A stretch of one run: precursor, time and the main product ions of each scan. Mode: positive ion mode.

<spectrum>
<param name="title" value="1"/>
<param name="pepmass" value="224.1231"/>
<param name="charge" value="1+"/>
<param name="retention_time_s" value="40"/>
<mz>77.038 91.052 51.022 65.037 58.960 92.059 59.072 60.985 80.942 53.036 139.051 78.044 95.918 219.056</mz>
<rel>999 888 705 320 225 223 195 158 120 113 112 95 45 44</rel>
</spectrum>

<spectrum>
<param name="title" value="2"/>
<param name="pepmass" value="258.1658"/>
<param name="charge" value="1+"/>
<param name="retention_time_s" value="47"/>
<mz>58.064 54.009 56.964 128.864 59.045 55.932 54.032 81.067 54.044 59.065 55.052 88.919 53.036 107.078 80.051 79.052</mz>
<rel>999 107 107 103 93 92 88 78 77 77 66 65 61 61 57 51</rel>
</spectrum>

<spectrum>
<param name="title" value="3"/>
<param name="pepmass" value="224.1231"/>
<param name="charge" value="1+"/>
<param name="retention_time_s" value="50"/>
<mz>91.053 77.036 51.022 55.933 65.038 92.057 52.946</mz>
<rel>999 821 376 343 302 169 80</rel>
</spectrum>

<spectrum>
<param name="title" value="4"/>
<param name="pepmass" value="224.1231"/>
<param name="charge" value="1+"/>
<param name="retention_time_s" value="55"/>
<mz>77.038 51.022 65.036 55.933 91.053 84.042 92.061 89.034 50.011 58.062 52.022 98.057 207.971 56.962</mz>
<rel>999 494 450 310 280 227 219 183 162 124 101 91 87 38</rel>
</spectrum>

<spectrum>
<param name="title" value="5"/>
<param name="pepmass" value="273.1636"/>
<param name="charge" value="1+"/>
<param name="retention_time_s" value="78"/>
<mz>77.038 126.045 51.023 91.054 79.050 178.072 93.065 88.961 127.049 177.050 60.987 107.071 151.058 132.043 80.049 101.037 103.042 204.076</mz>
<rel>999 707 400 367 316 303 273 269 257 217 192 159 135 120 113 96 91 87</rel>
</spectrum>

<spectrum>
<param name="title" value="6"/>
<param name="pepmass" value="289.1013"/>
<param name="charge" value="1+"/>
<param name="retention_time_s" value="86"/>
<mz>88.011 56.044 142.059 189.050 53.035 60.984 154.866 60.950 228.055 65.030 72.927 116.052 90.889 217.063 118.051 120.066 77.028 146.079</mz>
<rel>999 965 649 641 539 524 517 516 510 458 394 370 314 300 290 249 215 214</rel>
</spectrum>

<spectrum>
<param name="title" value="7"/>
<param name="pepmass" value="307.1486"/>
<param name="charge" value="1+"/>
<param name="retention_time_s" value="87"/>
<mz>91.039 80.038 56.045 78.036 161.045 234.051 55.011 122.040 108.058 102.037 142.050 115.035 167.045 57.027 56.959 105.056 148.068 196.093</mz>
<rel>999 788 684 391 381 320 283 274 234 224 220 205 203 194 150 133 92 62</rel>
</spectrum>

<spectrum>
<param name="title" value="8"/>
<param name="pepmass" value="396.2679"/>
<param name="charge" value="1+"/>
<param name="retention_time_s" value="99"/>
<mz>91.052 169.072 255.122 72.046 170.079 122.057 203.110 157.046 134.093 141.074 98.057 119.053 80.045</mz>
<rel>999 819 694 567 351 338 310 261 259 192 190 150 128</rel>
</spectrum>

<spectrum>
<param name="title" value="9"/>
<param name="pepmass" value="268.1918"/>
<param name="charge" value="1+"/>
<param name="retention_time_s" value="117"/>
<mz>167.053 118.051 77.029 117.044 91.044 168.061 106.054 80.041 166.051 65.032 66.038 51.016 129.057 115.039 154.051 183.069 141.057 143.053</mz>
<rel>999 643 578 517 506 503 309 268 267 202 199 147 147 139 115 105 104 103</rel>
</spectrum>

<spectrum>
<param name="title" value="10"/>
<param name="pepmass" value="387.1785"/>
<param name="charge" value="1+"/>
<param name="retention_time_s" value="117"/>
<mz>105.058 79.045 77.030 103.044 65.030 91.042 106.060 78.033 104.045 80.047 50.009 93.058 119.034 53.035 51.016</mz>
<rel>999 491 371 124 97 95 87 50 41 33 29 27 26 26 25</rel>
</spectrum>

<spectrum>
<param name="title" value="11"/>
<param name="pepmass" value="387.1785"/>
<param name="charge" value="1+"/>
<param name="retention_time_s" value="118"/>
<mz>105.057 77.030 79.046 103.043 106.060 91.042 78.034 104.046 51.019 92.045 80.048 53.031</mz>
<rel>999 507 417 341 84 70 53 32 27 25 23 23</rel>
</spectrum>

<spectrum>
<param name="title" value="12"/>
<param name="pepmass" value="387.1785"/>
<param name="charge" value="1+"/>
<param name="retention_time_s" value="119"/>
<mz>105.058 77.030 79.045 103.043 106.060 91.045 78.033 65.032 80.047 69.025 51.016</mz>
<rel>999 411 390 268 91 78 29 27 27 23 20</rel>
</spectrum>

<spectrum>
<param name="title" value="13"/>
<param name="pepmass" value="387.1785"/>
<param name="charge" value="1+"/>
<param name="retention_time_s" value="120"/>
<mz>105.058 77.030 79.045 103.043 91.043 106.062 93.060 78.033 51.016 69.025</mz>
<rel>999 616 432 194 81 63 37 31 24 22</rel>
</spectrum>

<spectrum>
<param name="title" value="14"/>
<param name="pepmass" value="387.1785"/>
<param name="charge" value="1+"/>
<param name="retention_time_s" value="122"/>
<mz>105.058 79.045 77.030 103.042 106.061 91.044 69.025 65.031 55.048 78.034</mz>
<rel>999 409 310 213 76 72 44 33 33 26</rel>
</spectrum>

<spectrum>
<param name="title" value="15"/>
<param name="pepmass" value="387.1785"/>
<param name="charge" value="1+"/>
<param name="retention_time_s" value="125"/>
<mz>105.059 79.046 77.031 103.045 106.062 65.032 91.044 80.051 104.047 52.024 51.017 53.033</mz>
<rel>999 469 370 215 95 45 44 38 33 32 30 27</rel>
</spectrum>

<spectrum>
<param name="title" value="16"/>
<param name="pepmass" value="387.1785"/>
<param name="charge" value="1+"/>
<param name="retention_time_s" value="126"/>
<mz>105.058 77.030 79.046 103.043 106.061 91.043 53.031 51.018 78.034 65.034 104.047</mz>
<rel>999 466 438 260 111 102 52 49 34 31 24</rel>
</spectrum>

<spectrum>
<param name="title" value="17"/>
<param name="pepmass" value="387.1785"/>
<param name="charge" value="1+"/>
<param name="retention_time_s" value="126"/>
<mz>105.058 79.045 77.030 103.042 51.017 106.060 91.043 78.032 65.031 80.050 104.046 119.039 53.034</mz>
<rel>999 414 403 294 63 60 49 48 35 32 32 29 25</rel>
</spectrum>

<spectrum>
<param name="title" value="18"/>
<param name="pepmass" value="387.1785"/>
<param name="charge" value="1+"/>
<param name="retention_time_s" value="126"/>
<mz>105.058 79.045 77.030 103.042 106.061 91.045 51.017 78.033 80.052 65.031 86.023</mz>
<rel>999 510 337 220 83 77 54 45 34 33 21</rel>
</spectrum>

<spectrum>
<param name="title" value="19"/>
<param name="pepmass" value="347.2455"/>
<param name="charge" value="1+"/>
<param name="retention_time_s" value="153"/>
<mz>158.121 144.103 117.075 91.069 132.100 130.083 106.082 118.084 77.049 57.079 145.110 218.125 115.071 55.062 105.084 131.089 245.135 285.175</mz>
<rel>999 992 507 501 415 368 338 298 282 218 199 184 178 148 117 99 97 94</rel>
</spectrum>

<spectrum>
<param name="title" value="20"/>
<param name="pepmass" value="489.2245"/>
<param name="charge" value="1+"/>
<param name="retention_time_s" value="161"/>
<mz>105.069 79.053 77.038 103.053 91.053 106.072 119.048 55.054</mz>
<rel>999 144 119 83 68 62 57 21</rel>
</spectrum>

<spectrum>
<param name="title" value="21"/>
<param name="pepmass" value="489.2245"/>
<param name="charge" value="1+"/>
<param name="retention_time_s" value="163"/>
<mz>105.058 79.046 77.029 106.062 103.042 91.044 119.035 65.030 83.040</mz>
<rel>999 157 136 76 70 57 45 26 20</rel>
</spectrum>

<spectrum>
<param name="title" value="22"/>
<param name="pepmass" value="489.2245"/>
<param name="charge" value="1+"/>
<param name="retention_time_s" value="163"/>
<mz>105.069 77.038 79.053 106.073 91.054 103.053 119.050 93.069 92.057 65.038</mz>
<rel>999 145 135 109 88 56 48 37 33 25</rel>
</spectrum>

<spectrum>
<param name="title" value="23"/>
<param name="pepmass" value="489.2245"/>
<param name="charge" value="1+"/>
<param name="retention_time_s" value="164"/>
<mz>105.069 79.054 77.037 106.073 103.053 91.053 119.047 92.057 65.039 81.032</mz>
<rel>999 166 154 101 93 73 58 39 24 20</rel>
</spectrum>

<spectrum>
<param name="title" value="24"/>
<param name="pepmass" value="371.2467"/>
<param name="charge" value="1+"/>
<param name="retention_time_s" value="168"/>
<mz>339.184 340.185 184.110 157.085 158.094 325.166 182.094 326.171 198.120 324.156 324.171 341.191 183.101</mz>
<rel>999 255 185 159 85 68 64 50 29 29 28 24 21</rel>
</spectrum>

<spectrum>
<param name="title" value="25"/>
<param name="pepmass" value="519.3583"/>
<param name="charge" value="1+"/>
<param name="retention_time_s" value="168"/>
<mz>174.127 132.080 118.064 144.080 159.101 145.086 175.130 158.094 131.071 133.085 146.093 91.051 130.065 57.069 106.061 160.105 81.070 134.094</mz>
<rel>999 728 298 226 204 181 158 156 125 109 95 72 52 45 41 39 38 38</rel>
</spectrum>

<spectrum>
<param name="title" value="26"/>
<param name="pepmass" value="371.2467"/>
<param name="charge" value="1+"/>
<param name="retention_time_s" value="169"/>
<mz>339.184 340.187 325.164 184.112 157.086 198.124 182.091 341.189 158.092 185.114 326.169 142.059 326.187</mz>
<rel>999 300 115 113 106 64 58 52 51 40 37 31 21</rel>
</spectrum>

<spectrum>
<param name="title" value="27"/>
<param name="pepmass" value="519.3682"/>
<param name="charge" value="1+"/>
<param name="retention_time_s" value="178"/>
<mz>57.070 250.060 156.018 251.064 91.052 174.030 95.047 147.113 58.072 77.038 105.067 117.067 112.028 233.037 145.105 148.119</mz>
<rel>999 654 285 127 104 78 76 66 51 50 31 28 27 26 24 21</rel>
</spectrum>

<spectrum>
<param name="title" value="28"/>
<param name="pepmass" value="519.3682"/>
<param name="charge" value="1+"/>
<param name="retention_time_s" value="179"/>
<mz>57.070 250.061 156.019 174.031 58.072 251.061 77.038 147.116 119.086 105.068 91.052 117.069 79.988 495.094 94.064 233.028 132.091 148.121</mz>
<rel>999 509 215 104 86 59 56 51 43 39 32 30 29 25 23 22 22 21</rel>
</spectrum>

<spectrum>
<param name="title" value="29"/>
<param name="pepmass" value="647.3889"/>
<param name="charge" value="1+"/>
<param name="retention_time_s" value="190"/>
<mz>147.112 93.071 91.052 57.031 69.068 121.059 235.044 329.161 120.051 105.065 291.107 121.104 81.067 117.068 372.243 148.117 567.416 391.196</mz>
<rel>999 553 537 524 380 365 362 344 342 327 279 264 251 240 239 231 227 193</rel>
</spectrum>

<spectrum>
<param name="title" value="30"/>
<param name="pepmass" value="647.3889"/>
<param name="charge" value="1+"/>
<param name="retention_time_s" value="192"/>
<mz>57.070 147.114 235.049 119.083 105.067 148.121 291.110 91.053 106.071 134.093 103.049 323.128 149.018 81.068 77.034 107.046 293.200 94.069</mz>
<rel>999 309 117 104 102 91 65 52 45 44 38 37 36 35 33 31 30 29</rel>
</spectrum>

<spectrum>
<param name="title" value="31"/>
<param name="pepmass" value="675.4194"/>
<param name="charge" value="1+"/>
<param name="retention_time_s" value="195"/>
<mz>105.067 118.061 69.036 109.063 99.042 571.178 71.056 342.041 263.165 83.050 132.079 158.094 94.071 451.328 93.068 368.220 85.097 593.465</mz>
<rel>999 650 588 563 508 440 419 391 367 357 346 326 313 301 280 252 227 218</rel>
</spectrum>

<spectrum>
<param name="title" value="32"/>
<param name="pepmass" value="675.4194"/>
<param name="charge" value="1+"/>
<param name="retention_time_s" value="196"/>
<mz>121.063 83.052 132.076 83.007 174.125 194.061 415.201 236.136 119.049 274.143 119.083 411.452</mz>
<rel>999 532 436 403 387 352 288 224 216 172 145 36</rel>
</spectrum>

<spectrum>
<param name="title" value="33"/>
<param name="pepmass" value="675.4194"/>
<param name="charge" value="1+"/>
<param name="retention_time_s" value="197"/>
<mz>70.063 85.025 69.032 332.190 163.077 83.047 236.106 174.123 77.037 659.367 132.081 237.141 385.259 175.128 71.049 522.339 345.281 451.189</mz>
<rel>999 981 716 654 429 389 343 326 323 309 285 259 256 244 208 170 129 129</rel>
</spectrum>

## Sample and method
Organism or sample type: Antarctic bacteria
Mass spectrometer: Agilent QTOF
Sample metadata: medium: ISP4
Data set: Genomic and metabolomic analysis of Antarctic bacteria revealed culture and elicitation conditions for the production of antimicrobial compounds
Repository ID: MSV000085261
